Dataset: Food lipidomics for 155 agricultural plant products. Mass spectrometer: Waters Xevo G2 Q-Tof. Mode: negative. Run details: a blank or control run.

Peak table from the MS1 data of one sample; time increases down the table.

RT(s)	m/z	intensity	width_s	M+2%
635	190.886	7.9e1	3	-
636	139.007	2.1e2	1	-
636	201.958	9.0e1	4	-
636	187.943	3.0e2	4	-
636	130.991	1.4e2	3	-
637	195.815	3.3e2	2	-
637	160.842	2.0e2	4	-
637	261.897	2.0e2	2	-
637	195.811	2.5e2	1	-
637	159.889	6.9e1	1	-
638	138.017	2.2e2	1	-
638	293.179	1.0e2	1	-
638	119.945	1.0e2	5	-
638	109.034	3.1e2	2	-
639	320.721	3.6e2	2	-
639	245.956	1.2e2	2	-
639	245.896	1.4e2	2	-
639	199.805	2.2e2	1	-
640	428.633	2.4e2	2	-
640	100.933	2.1e2	6	-
640	187.943	2.0e2	3	-
640	158.973	2.2e2	3	-
640	107.025	2.1e2	2	-
640	113.000	6.6e1	3	-
641	293.173	1.6e2	2	-
641	300.210	7.1e1	2	-
641	148.054	1.4e2	2	-
641	181.937	1.0e2	4	-
641	318.721	1.4e2	3	-
642	315.200	1.4e2	3	-
642	144.882	3.7e2	7	-
642	428.631	1.8e2	2	-
643	300.210	3.4e2	2	-
643	130.040	1.0e2	4	-
643	195.811	2.3e2	2	-
643	142.882	2.5e2	5	-
643	148.053	2.4e2	2	-
643	319.225	1.8e2	2	-
644	261.890	9.9e1	1	-
644	318.725	8.5e1	2	-
